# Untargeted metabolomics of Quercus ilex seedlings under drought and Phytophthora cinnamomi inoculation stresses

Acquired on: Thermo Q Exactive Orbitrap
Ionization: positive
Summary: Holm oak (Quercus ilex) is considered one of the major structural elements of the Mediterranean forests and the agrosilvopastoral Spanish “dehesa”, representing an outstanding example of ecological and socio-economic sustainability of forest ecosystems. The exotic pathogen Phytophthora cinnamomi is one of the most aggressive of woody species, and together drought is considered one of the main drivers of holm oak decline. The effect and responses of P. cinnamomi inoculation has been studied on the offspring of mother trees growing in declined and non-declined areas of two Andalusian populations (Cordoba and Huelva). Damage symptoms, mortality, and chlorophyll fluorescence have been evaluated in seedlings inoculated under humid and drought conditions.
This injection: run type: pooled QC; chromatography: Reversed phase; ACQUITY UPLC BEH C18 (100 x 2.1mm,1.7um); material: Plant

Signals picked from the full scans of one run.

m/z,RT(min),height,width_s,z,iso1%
97.0646,6.32,2.8e6,3,-,-
191.1426,6.34,4.4e6,3,1,16
371.2056,6.34,1.5e6,3,-,-
669.2717,6.34,2.4e6,3,1,31
447.1827,6.35,3.7e6,3,1,21
371.1479,6.35,2.4e6,6,1,20
123.0801,6.35,1.8e6,6,-,-
415.1952,6.35,1.4e6,10,-,-
225.1481,6.35,2.8e6,6,1,13
247.1299,6.35,2.6e6,3,1,18
184.1328,6.35,1.4e6,3,-,-
202.1434,6.36,5.4e6,3,1,12
269.0691,6.36,2.9e6,3,1,15
413.2137,6.36,2.6e6,3,1,21
471.2190,6.36,4.8e6,3,1,23
389.1586,6.36,4.3e6,3,1,24
241.1429,6.36,2.3e6,3,-,-
731.5026,6.36,2.1e6,3,1,41
339.2511,6.36,1.8e6,3,2,44
567.2036,6.36,1.4e6,3,-,-
590.2794,6.36,1.3e6,3,1,32
399.2708,6.37,7.3e6,3,1,21
595.2347,6.37,3.3e6,3,1,31
323.2574,6.37,3.1e6,3,1,24
385.1823,6.37,1.4e6,3,-,-
433.2056,6.37,1.4e6,10,-,-
429.1510,6.37,1.3e6,3,1,29
123.1165,6.37,8.4e6,3,-,-
251.1612,6.37,5.3e6,3,1,14
87.0802,6.37,4.3e6,152,-,-
129.0543,6.37,2.7e6,14,-,-
515.2451,6.37,2.5e6,3,1,29
509.1620,6.37,2.5e6,2,1,23
609.2294,6.37,2.3e6,3,-,-
335.1329,6.37,2.1e6,3,1,16
145.0856,6.37,2.1e6,3,-,-
183.1376,6.37,1.6e6,3,-,-
211.1688,6.38,8.9e6,3,1,13
489.2297,6.38,4.5e6,4,1,23
169.1219,6.38,4.2e6,3,1,12
473.1983,6.38,4.2e6,3,1,24
511.1412,6.38,2.5e6,3,1,23
506.1860,6.38,2.2e6,3,-,-
267.1561,6.38,1.9e6,3,1,15
209.1141,6.38,1.8e6,3,-,-
341.1376,6.38,1.5e6,3,1,19
134.9961,6.38,6.2e6,3,-,-
533.2341,6.39,3.7e6,3,1,29
211.1299,6.39,2.7e6,3,-,-
162.9912,6.39,1.6e6,14,-,-
639.2397,6.40,3.4e6,3,1,37
523.1776,6.40,1.8e6,3,1,23
531.2402,6.41,1.1e7,3,1,25
247.0936,6.41,8.6e6,3,1,12
597.2124,6.41,1.7e6,2,1,28
563.2452,6.41,1.7e6,3,1,33
229.0855,6.41,5.0e6,3,1,15
509.2581,6.41,3.6e6,3,1,25
526.2847,6.41,2.8e6,2,1,23
415.1720,6.41,2.1e6,2,1,26
195.1740,6.41,1.9e6,3,-,-
399.2347,6.41,1.8e6,3,1,22
134.9962,6.42,5.9e6,2,-,-
351.2248,6.42,3.4e6,3,1,17
329.2428,6.42,3.3e6,3,1,18
397.2189,6.42,3.0e6,3,1,22
213.1844,6.42,2.2e6,3,-,-
185.1169,6.42,2.9e6,3,-,-
111.0802,6.42,1.6e6,3,-,-
427.1929,6.43,4.9e6,3,1,21
269.0691,6.43,1.9e6,3,-,-
507.1827,6.43,1.1e7,3,1,26
633.1200,6.43,1.5e6,3,1,31
611.1383,6.44,3.1e6,3,1,33
502.2272,6.44,2.2e6,3,1,20
133.1009,6.44,1.8e6,4,-,-
227.1637,6.44,7.8e6,4,1,15
134.9961,6.44,6.1e6,2,-,-
513.0992,6.44,2.9e6,3,1,25
406.2427,6.44,2.1e6,3,1,21
371.2056,6.44,1.5e6,3,1,25
609.2294,6.45,7.5e6,3,1,36
244.1903,6.45,5.2e6,3,1,13
491.1174,6.45,4.6e6,3,1,23
240.1565,6.45,4.4e6,3,1,11
389.1586,6.45,3.7e6,3,1,25
172.1328,6.45,3.3e6,3,1,11
361.1638,6.45,3.3e6,3,1,22
491.1878,6.45,3.1e6,3,1,26
272.2215,6.45,2.3e6,3,1,17
186.1485,6.45,1.7e6,3,-,-
537.1931,6.45,5.8e6,3,1,26
359.1481,6.45,5.8e6,2,1,22
371.1669,6.46,4.2e6,4,1,19
503.2455,6.46,2.3e6,4,1,29
399.1407,6.46,2.2e6,3,1,24
377.1587,6.46,2.1e6,3,1,23
327.1584,6.46,1.8e6,3,-,-
366.2115,6.46,1.7e6,4,-,-
545.2196,6.46,1.5e6,3,1,28
529.8809,6.46,7.6e6,3,2,65
345.1690,6.46,1.8e6,3,-,-
131.0489,6.46,1.8e6,8,-,-
183.1013,6.47,8.3e6,3,1,11
518.8899,6.47,7.0e6,3,2,64
215.1276,6.47,2.5e6,2,1,13
524.2483,6.47,2.0e6,3,1,27
377.2891,6.47,1.6e6,6,-,-
109.1010,6.47,8.6e6,4,1,7
155.1063,6.47,7.7e6,3,1,10
529.2037,6.47,5.3e6,3,1,31
137.0958,6.47,4.4e6,3,1,9
393.1876,6.47,3.6e6,3,1,22
218.1383,6.47,3.4e6,3,-,-
197.1170,6.47,2.5e6,3,1,14
457.2037,6.47,1.6e6,4,1,21
234.2059,6.47,1.4e6,3,-,-
331.1745,6.47,1.4e6,4,-,-
453.3427,6.48,6.6e6,3,2,58
399.2710,6.48,6.5e6,5,1,21
567.2405,6.48,2.9e6,3,1,26
247.1325,6.48,2.5e6,3,1,16
287.1249,6.48,2.3e6,3,1,18
194.1230,6.48,1.9e6,3,-,-
227.1274,6.49,5.7e6,3,1,14
464.3337,6.49,3.0e6,3,2,56
195.1741,6.49,1.7e6,3,-,-
245.1379,6.49,1.3e6,3,-,-
262.1645,6.49,1.3e6,3,-,-
267.1199,6.49,7.7e6,3,1,13
137.1322,6.49,2.9e6,9,1,12
177.1634,6.49,2.7e6,3,1,13
397.2191,6.49,2.2e6,3,1,19
355.1721,6.50,7.6e6,3,1,18
191.1427,6.50,6.6e6,6,1,13
453.1723,6.50,1.4e6,6,1,26
195.1351,6.51,2.2e6,3,-,-
399.1984,6.51,1.5e6,3,1,20
487.2141,6.51,7.4e6,4,1,24
427.1931,6.51,4.1e6,3,-,-
203.1792,6.51,4.0e6,3,1,16
155.1427,6.51,3.1e6,4,1,13
221.1896,6.51,1.9e6,3,-,-
550.3212,6.51,1.8e6,3,1,26
519.2193,6.52,3.5e6,3,1,30
555.2767,6.52,3.3e6,3,1,29
239.2001,6.52,2.2e6,3,-,-
613.2457,6.52,1.7e6,3,1,32
134.9962,6.53,6.4e6,10,-,-
125.9860,6.53,3.3e6,16,-,-
509.1986,6.53,1.5e6,3,1,30
511.1570,6.54,1.9e6,2,1,25
459.2193,6.54,1.4e6,2,1,22
489.2299,6.54,1.2e7,2,-,-
207.1377,6.54,6.2e6,3,1,17
455.1896,6.54,5.1e6,3,1,24
401.2867,6.54,4.4e6,7,1,22
531.2193,6.54,3.1e6,3,1,31
145.0856,6.54,2.7e6,3,-,-
349.1487,6.54,2.6e6,3,1,18
229.1195,6.54,2.5e6,3,1,15
256.0774,6.54,2.0e6,3,2,32
172.9780,6.54,1.9e6,33,-,-
191.0910,6.54,1.5e6,2,-,-
441.2088,6.54,1.5e6,3,-,-
335.1330,6.55,3.8e6,3,1,17
467.2482,6.55,2.8e6,4,1,26
609.2295,6.55,2.6e6,2,1,31
526.2637,6.55,2.1e6,3,1,30
554.4268,6.55,1.7e6,2,1,32
242.1746,6.55,1.3e6,3,-,-
576.4085,6.55,3.5e6,2,1,31
187.1325,6.56,3.2e6,3,1,10
271.0848,6.56,3.0e6,3,-,-
147.0437,6.56,2.4e6,6,-,-
333.1903,6.56,2.4e6,3,1,21
254.2109,6.56,2.4e6,2,1,19
241.2031,6.56,2.2e6,3,2,33
125.0959,6.56,2.1e6,3,-,-
439.2817,6.56,2.0e6,2,-,-
350.2166,6.56,1.9e6,3,-,-
133.1009,6.56,1.9e6,3,-,-
204.1592,6.56,1.4e6,3,-,-
345.1536,6.56,1.3e6,3,-,-
201.1482,6.57,1.0e7,3,1,13
151.1114,6.57,6.7e6,3,1,11
417.2985,6.57,2.9e6,2,1,32
109.0645,6.57,2.5e6,3,-,-
183.1376,6.57,2.3e6,3,-,-
309.0963,6.57,1.3e6,5,-,-
165.1271,6.57,8.4e6,3,1,15
379.3046,6.57,3.1e6,4,1,20
361.2941,6.57,1.8e6,3,1,28
90.5058,6.58,3.4e6,4,-,-
125.9859,6.58,2.6e6,2,-,-
90.6191,6.58,1.4e6,4,-,-
809.6208,6.58,8.6e6,3,1,51
88.0634,6.58,3.0e6,3,-,-
88.0651,6.58,2.9e6,3,-,-
427.7634,6.58,1.7e6,3,2,46
811.5675,6.58,1.7e6,3,2,136
90.6173,6.58,1.4e6,4,-,-
387.7941,6.58,1.4e6,3,-,-
99.1990,6.59,3.2e6,3,-,-
419.3291,6.59,2.4e6,4,2,40
397.3245,6.59,1.9e6,3,-,-
388.2961,6.59,1.7e6,2,-,-
830.5489,6.59,1.4e6,3,1,50
193.1196,6.59,5.7e6,5,-,-
423.2554,6.59,4.4e6,3,-,-
439.2687,6.59,4.4e6,3,2,43
244.1903,6.60,2.2e6,6,-,-
837.6522,6.60,2.0e6,4,1,46
523.2740,6.61,4.1e6,3,1,29
540.3010,6.61,1.5e6,3,1,32
545.2558,6.62,3.9e6,7,1,24
242.1746,6.62,2.8e6,3,1,12
575.4318,6.62,2.7e6,3,2,79
247.1300,6.63,4.0e6,3,1,14
225.1481,6.63,3.9e6,3,1,14
469.3376,6.63,1.4e6,3,1,27
125.9860,6.63,3.5e6,3,-,-
491.3195,6.63,2.0e6,2,1,23
389.1589,6.63,1.9e6,3,1,23
361.1639,6.64,1.7e6,3,1,23
844.5867,6.64,1.3e6,3,1,54
179.1427,6.64,6.0e6,5,1,13
359.1482,6.64,2.7e6,3,1,20
333.1902,6.64,2.7e6,3,1,19
350.2167,6.64,2.6e6,3,1,19
395.7929,6.64,2.4e6,3,2,48
171.1376,6.64,2.3e6,3,-,-
586.4229,6.64,1.7e6,3,2,78
355.1721,6.65,1.2e7,3,1,17
249.1457,6.65,7.7e6,3,1,15
487.2140,6.65,4.7e6,3,1,24
509.8846,6.65,4.0e6,3,2,61
137.1322,6.65,4.0e6,3,1,12
561.2295,6.65,3.5e6,3,1,32
609.2296,6.65,2.9e6,3,1,32
193.0856,6.65,2.5e6,6,1,14
455.1878,6.65,1.9e6,7,-,-
211.0960,6.65,1.7e6,3,-,-
162.9912,6.65,1.7e6,15,-,-
195.1349,6.65,1.6e6,3,-,-
535.2507,6.65,1.4e6,3,1,27
134.9962,6.65,6.3e6,2,-,-
611.2452,6.65,5.1e6,3,1,38
167.0699,6.65,2.4e6,3,-,-
520.8755,6.65,2.2e6,3,2,58
445.1824,6.65,1.5e6,3,1,25
441.2085,6.66,2.0e6,6,1,21
399.2708,6.67,5.3e6,3,1,21
251.1611,6.67,3.5e6,3,1,14
211.1687,6.67,5.1e6,3,1,13
209.1141,6.68,1.8e6,3,-,-
607.2134,6.68,3.1e6,3,1,35
250.0774,6.68,3.0e6,3,2,26
835.3128,6.68,2.0e6,3,1,54
265.1403,6.68,1.7e6,3,-,-
397.1828,6.69,2.8e6,3,1,20
129.0542,6.69,2.5e6,3,-,-
233.1505,6.69,2.2e6,3,-,-
237.1843,6.69,1.8e6,3,-,-
309.1540,6.69,1.6e6,3,-,-
175.1477,6.69,1.5e6,3,-,-
293.1054,6.69,1.2e7,3,1,16
309.0778,6.69,7.3e6,3,1,14
325.1318,6.69,3.6e6,3,1,17
391.1354,6.69,2.3e6,3,1,20
523.1774,6.69,2.1e6,3,-,-
332.1994,6.69,2.0e6,2,2,39
577.2243,6.69,1.6e6,3,1,28
299.1224,6.69,1.6e6,3,-,-
215.1609,6.69,1.5e6,3,-,-
107.0852,6.70,1.3e7,3,1,10
439.2808,6.70,9.3e6,3,1,30
254.2108,6.70,8.3e6,4,1,14
147.1165,6.70,6.2e6,3,1,11
228.1266,6.70,5.0e6,3,2,34
122.0723,6.70,4.9e6,3,1,9
105.0696,6.70,4.8e6,3,1,13
340.0960,6.70,3.7e6,3,1,13
117.0696,6.70,3.2e6,3,-,-
247.1088,6.70,3.1e6,3,1,14
308.0698,6.70,2.2e6,3,-,-
277.1278,6.70,2.2e6,3,-,-
107.0488,6.70,2.1e6,3,-,-
399.2368,6.70,2.0e6,3,1,22
115.0539,6.70,1.7e6,3,-,-
223.1689,6.70,1.6e6,3,-,-
421.2186,6.70,1.5e6,3,-,-
123.0801,6.70,3.1e6,3,-,-
119.0852,6.70,2.9e6,3,-,-
117.0907,6.70,2.0e6,30,-,-
355.1538,6.70,1.5e6,3,-,-
209.1419,6.70,1.3e6,2,-,-
531.2766,6.71,1.5e6,2,1,30
473.2347,6.71,3.1e6,3,1,23
254.1721,6.71,1.6e6,3,-,-
237.1479,6.72,2.8e6,3,1,18
200.1640,6.72,2.2e6,3,-,-
501.2296,6.72,1.8e6,3,1,30
519.1465,6.72,1.5e6,3,-,-
219.1013,6.72,1.4e6,3,-,-
165.1270,6.72,4.8e6,4,1,13
423.2343,6.72,4.2e6,3,1,21
221.1895,6.72,1.9e6,3,-,-
547.3440,6.72,1.9e6,3,1,22
418.2794,6.72,1.8e6,3,1,27
519.1832,6.72,1.8e6,3,1,31
162.9912,6.72,1.6e6,1,-,-
203.1791,6.73,3.8e6,4,1,15
553.1879,6.73,2.4e6,3,1,31
505.2033,6.73,2.3e6,3,1,34
391.1718,6.73,1.9e6,3,1,23
573.2509,6.73,1.8e6,5,1,38
350.2166,6.73,1.7e6,3,-,-
273.0751,6.73,1.7e6,3,-,-
134.9961,6.73,6.0e6,6,-,-
485.2344,6.74,1.3e6,3,-,-
149.0958,6.74,2.9e6,9,1,12
151.1114,6.75,1.3e7,3,1,11
227.1636,6.75,3.4e6,3,1,15
125.0958,6.75,2.2e6,3,-,-
162.9912,6.75,1.8e6,2,-,-
153.0906,6.75,1.6e6,3,-,-
229.1194,6.75,6.7e6,3,1,15
835.3129,6.75,2.8e6,3,1,49
464.3085,6.75,2.2e6,3,1,22
139.1114,6.75,1.8e6,4,-,-
442.3264,6.75,1.5e6,3,-,-
341.1376,6.75,1.5e6,3,-,-
547.2143,6.76,1.7e6,3,1,32
555.2764,6.76,1.5e6,8,-,-
642.9645,6.76,1.4e6,2,2,76
419.3149,6.77,2.0e6,2,1,30
195.1348,6.77,1.4e6,5,-,-
437.2372,6.77,1.8e6,3,1,26
529.2608,6.77,1.4e6,3,1,23
561.2294,6.77,1.3e6,4,1,30
459.2190,6.78,1.3e7,3,1,22
401.2865,6.78,1.3e7,5,1,22
253.1768,6.78,1.1e7,3,1,14
109.1009,6.78,9.1e6,3,1,9
119.0853,6.78,7.1e6,3,1,12
256.2265,6.78,4.6e6,2,1,15
236.1671,6.78,3.6e6,34,-,-
129.0543,6.78,2.5e6,9,-,-
421.3304,6.78,1.8e6,2,1,29
295.1212,6.78,1.5e6,3,-,-
443.3124,6.78,1.4e6,2,-,-
529.2246,6.78,1.3e6,3,-,-
175.1477,6.78,8.7e6,3,1,14
134.9961,6.78,6.0e6,1,-,-
158.1536,6.78,2.9e6,3,-,-
162.9912,6.78,1.6e6,3,-,-
485.1985,6.79,1.3e7,3,1,22
463.2163,6.79,5.8e6,4,1,25
545.2558,6.79,4.4e6,3,1,23
566.4262,6.79,1.8e6,3,2,73
251.0852,6.79,1.8e6,3,2,32
334.2588,6.80,1.8e6,3,2,44
475.8261,6.80,1.3e7,5,2,32
379.3046,6.80,3.5e6,13,-,-
480.2432,6.80,3.3e6,3,1,27
540.3010,6.80,1.8e6,3,1,32
523.2740,6.80,1.5e6,3,1,24
486.8626,6.81,1.3e6,4,-,-
595.1434,6.81,3.1e6,3,1,32
922.7044,6.81,1.8e6,3,1,63
479.7986,6.81,1.6e6,3,-,-
103.0704,6.81,1.3e6,3,-,-
480.3016,6.82,4.1e6,3,2,54
475.8712,6.82,1.9e6,4,2,51
377.1588,6.82,2.2e6,3,1,24
325.1275,6.82,1.9e6,3,-,-
163.0750,6.83,3.7e6,7,1,11
162.9913,6.83,1.7e6,6,-,-
540.2429,6.83,6.8e6,3,1,30
545.1981,6.84,6.1e6,3,1,30
134.9962,6.84,6.0e6,2,-,-
207.0987,6.84,3.1e6,4,1,12
525.3623,6.84,1.8e6,3,1,30
213.1845,6.84,1.2e7,3,1,14
179.0699,6.84,1.8e6,4,-,-
235.1662,6.85,3.3e6,3,-,-
537.1932,6.85,2.5e6,3,1,24
547.3442,6.85,1.7e6,4,1,26
655.1646,6.85,1.5e6,4,1,35
225.1481,6.86,3.4e6,3,1,15
833.2977,6.86,1.3e6,3,-,-
401.2866,6.87,6.4e6,3,1,23
413.2138,6.87,2.1e6,3,1,17
593.2557,6.87,8.4e6,3,1,32
571.2736,6.87,1.8e6,3,1,31
305.1140,6.87,1.6e6,3,2,26
295.1875,6.87,1.4e6,3,-,-
588.3003,6.88,4.7e6,3,1,33
272.2215,6.88,2.8e6,3,1,16
